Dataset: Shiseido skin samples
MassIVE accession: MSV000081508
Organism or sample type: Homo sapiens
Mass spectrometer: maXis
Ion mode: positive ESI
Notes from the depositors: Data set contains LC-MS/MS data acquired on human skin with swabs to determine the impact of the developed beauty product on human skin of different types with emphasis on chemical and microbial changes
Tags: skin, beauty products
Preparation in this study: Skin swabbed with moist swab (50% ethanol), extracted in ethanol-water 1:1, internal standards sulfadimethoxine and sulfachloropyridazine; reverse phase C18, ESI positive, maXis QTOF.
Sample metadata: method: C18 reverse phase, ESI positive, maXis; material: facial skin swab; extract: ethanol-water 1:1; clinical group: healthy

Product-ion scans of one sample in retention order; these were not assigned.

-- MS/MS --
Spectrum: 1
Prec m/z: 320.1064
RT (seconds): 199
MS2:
111.0443:9
132.1044:10
178.0794:10
182.1188:9
216.9740:9
221.9209:7
228.1144:3
259.0823:5
276.1211:100
276.9996:4
277.1266:26
278.1241:5
280.8659:8
285.1225:5
301.0538:9
301.1509:5
312.1066:8
320.1100:45

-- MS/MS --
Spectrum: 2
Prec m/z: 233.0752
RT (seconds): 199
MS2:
194.0367:10
198.9250:15
204.0842:9
215.1033:6
217.0858:2
233.0754:100

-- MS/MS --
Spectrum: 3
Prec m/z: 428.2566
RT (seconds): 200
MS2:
89.0593:93
107.0684:12
111.0735:7
133.0850:100
133.1131:7
155.0999:17
164.1064:7
177.1102:65
178.1173:7
179.1115:8
195.1154:10
199.1195:18
221.1412:12
283.1725:13
327.2081:6
332.8644:6
377.8321:7
428.2589:10

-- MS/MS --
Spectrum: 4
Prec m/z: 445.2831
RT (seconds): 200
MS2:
89.0604:79
97.0722:54
107.0678:72
133.0875:80
177.1094:54
188.1034:78
189.0474:53
221.1392:46
232.1265:54
233.0695:100
254.1460:63
271.1342:65
374.0077:56
426.1534:64
431.8139:46
436.7671:66
439.2545:86
443.1754:65

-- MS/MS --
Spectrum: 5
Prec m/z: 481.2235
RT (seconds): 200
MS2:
89.0637:75
133.0873:80
175.0466:34
193.0581:39
233.0742:36
338.8583:34
351.1567:33
413.1727:33
429.9265:34
441.4084:37
447.2479:100
457.0684:42
458.2346:99
458.7303:38
472.2691:61
473.5291:44
473.8948:50
478.7350:35

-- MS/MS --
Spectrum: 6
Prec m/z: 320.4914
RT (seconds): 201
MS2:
161.0614:17
174.0732:29
174.1701:11
189.0426:39
196.0828:28
204.7691:12
207.0502:15
218.0926:23
233.0672:100
240.1091:38
249.1223:11
251.0817:44
262.1215:48
277.0911:64
278.0947:12
284.1367:15
303.1135:16
307.1474:11

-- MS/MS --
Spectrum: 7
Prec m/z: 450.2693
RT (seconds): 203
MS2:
89.0585:72
107.0712:9
124.0825:7
132.0731:8
133.0861:100
134.0865:7
142.0879:9
166.0862:8
177.1107:77
178.1165:8
221.1363:29
223.1496:8
243.1461:14
265.1606:8
283.1759:17
345.0588:7
371.2275:11
397.2439:8

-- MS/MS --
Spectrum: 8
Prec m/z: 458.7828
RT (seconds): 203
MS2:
89.0590:64
117.0903:15
133.0848:100
144.0787:23
177.1118:77
178.1171:12
188.1091:9
195.1302:8
221.1416:47
239.1519:13
243.1508:15
254.1514:12
261.1380:8
283.1675:18
287.1414:8
327.2056:9
335.9175:8
389.8643:10

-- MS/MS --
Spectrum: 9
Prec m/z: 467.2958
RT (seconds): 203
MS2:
89.0583:68
133.0851:100
155.0991:30
177.1086:33
229.8716:42
254.1460:45
277.0884:49
284.1411:39
328.0603:30
333.1306:34
390.1307:32
398.0351:31
446.8525:35
447.2268:55
450.7749:38
461.2697:72
464.8808:31
465.2114:40

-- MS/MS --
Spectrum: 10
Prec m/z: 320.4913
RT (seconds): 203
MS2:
107.0838:56
133.0900:44
166.0882:49
190.9937:39
200.1203:53
205.1197:55
210.0707:32
210.8843:43
217.1385:46
236.8615:37
241.9361:62
244.0678:66
262.1308:100
263.0160:79
278.9347:48
292.9835:43
305.0488:37
311.0972:43

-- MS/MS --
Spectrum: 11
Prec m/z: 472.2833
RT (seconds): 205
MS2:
89.0580:75
113.0580:8
131.0703:8
132.0697:8
133.0843:100
134.0885:12
151.0948:10
158.1129:10
177.1107:64
177.1452:13
199.1249:11
231.0587:9
239.1459:36
283.1717:9
309.1946:10
310.1129:8
328.1968:10
457.2438:10

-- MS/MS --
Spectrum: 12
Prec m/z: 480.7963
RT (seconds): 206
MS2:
87.0470:15
89.0591:60
133.0000:14
133.0875:100
166.0920:13
177.1102:83
207.0795:15
217.1014:15
219.1326:15
221.1429:20
230.1530:15
279.8895:13
283.1730:16
284.1788:16
356.7789:17
385.7902:14
410.8378:18
472.7754:14

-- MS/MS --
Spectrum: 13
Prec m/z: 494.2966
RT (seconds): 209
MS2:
89.0575:63
90.0630:32
133.0832:100
161.0562:25
177.1101:29
199.0658:37
199.1215:41
221.1367:31
243.1268:43
329.1017:24
350.8794:38
390.0708:35
395.8331:26
405.1235:27
409.3570:32
433.9267:25
442.8049:47
473.8593:38

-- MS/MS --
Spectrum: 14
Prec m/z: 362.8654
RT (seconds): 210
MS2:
89.0603:59
90.0591:12
102.0682:32
131.0693:13
133.0851:100
134.0854:12
144.0782:13
152.0537:13
166.0911:16
177.1121:21
218.0955:19
221.1369:14
240.1120:20
251.0760:12
277.0942:15
278.1082:13
283.1689:45
328.6711:13

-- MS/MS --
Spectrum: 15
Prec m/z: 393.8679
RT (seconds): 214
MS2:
89.0595:39
124.0801:5
133.0848:63
155.0970:11
166.0897:13
175.0924:6
177.1104:46
188.1019:8
210.1234:6
218.0983:7
221.1376:15
232.1263:6
233.0697:14
240.1131:8
251.0784:6
283.1725:14
327.1995:7
393.8710:100

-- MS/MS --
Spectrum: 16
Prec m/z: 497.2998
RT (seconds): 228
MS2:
87.0417:8
89.0595:49
102.0669:6
133.0852:100
134.0892:5
155.0964:7
166.0904:8
175.0970:5
177.1113:57
178.1118:7
188.0974:7
199.1238:6
210.1145:6
221.1374:24
239.1473:10
265.1658:6
283.1731:18
327.1967:9

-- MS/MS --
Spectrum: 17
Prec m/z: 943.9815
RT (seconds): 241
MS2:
157.0872:5
178.0663:5
193.0777:6
225.0765:6
315.0894:6
600.3333:5
634.6837:6
658.7271:5
695.3741:5
765.3619:7
787.7930:5
814.3896:7
868.6808:6
913.4738:12
914.8263:7
919.7811:6
942.3461:5
943.9908:100

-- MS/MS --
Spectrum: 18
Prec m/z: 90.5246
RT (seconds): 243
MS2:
79.0182:100
88.0215:40

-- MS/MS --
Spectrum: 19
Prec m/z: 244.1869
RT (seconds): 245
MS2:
97.1001:2
145.1037:3
159.0060:2
163.1267:1
163.1467:4
180.1692:4
181.1597:7
182.1603:3
190.1552:3
208.1690:4
224.9403:2
225.7535:1
226.0507:2
226.1780:100
226.2772:2
227.1799:11
244.1848:2

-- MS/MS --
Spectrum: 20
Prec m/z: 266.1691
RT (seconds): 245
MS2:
123.1151:11
179.0431:8
203.9149:9
228.9725:5
248.9020:9
255.2265:2
266.1704:100

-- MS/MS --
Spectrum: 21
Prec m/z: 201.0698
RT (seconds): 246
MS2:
176.9813:14
181.9831:14
201.0728:100

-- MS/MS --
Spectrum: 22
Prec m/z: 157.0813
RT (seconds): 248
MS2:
93.0678:4
94.0284:8
96.9957:8
115.9672:10
120.9777:6
123.9654:5
133.9780:16
150.0162:5
157.0816:100

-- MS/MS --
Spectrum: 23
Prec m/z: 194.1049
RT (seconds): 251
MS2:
89.0592:22
105.0639:20
127.0744:22
135.1144:12
140.9604:23
158.9638:13
170.9782:20
174.9707:28
176.9810:100
177.9766:19
178.0190:4
181.0459:13

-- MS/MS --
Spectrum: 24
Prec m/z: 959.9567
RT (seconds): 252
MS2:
133.0821:61
161.1162:75
194.0940:55
298.1072:75
424.8338:56
440.0720:56
480.4637:58
516.1497:52
573.2261:77
744.2669:56
814.1184:90
853.3088:79
863.9650:73
905.2882:64
941.9872:100
942.8615:59
957.3472:60
957.9898:69

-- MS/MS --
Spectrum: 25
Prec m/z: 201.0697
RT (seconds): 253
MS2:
109.0861:3
121.1049:15
201.0691:100

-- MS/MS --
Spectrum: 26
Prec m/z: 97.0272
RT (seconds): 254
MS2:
97.0070:100

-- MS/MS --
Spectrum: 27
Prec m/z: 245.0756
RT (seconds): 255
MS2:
171.0095:10
222.9064:10
228.9563:5
234.0230:19
234.1272:1
243.0933:7
245.0761:100

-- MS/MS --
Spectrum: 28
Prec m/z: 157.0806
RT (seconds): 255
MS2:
133.9788:21
142.9820:22
143.9832:3
157.0825:100

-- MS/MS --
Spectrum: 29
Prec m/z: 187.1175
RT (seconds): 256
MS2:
130.9883:5
145.5724:6
156.7846:3
187.1192:100

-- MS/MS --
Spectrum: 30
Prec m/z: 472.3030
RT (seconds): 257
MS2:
89.0588:96
103.0749:100
113.0952:39
127.1459:55
131.0726:45
146.0907:39
245.0599:39
257.1393:39
273.0976:39
298.1632:43
299.1403:46
301.0667:45
377.1828:56
381.7205:45
410.7325:54
428.8365:42
433.8115:38
434.8252:47
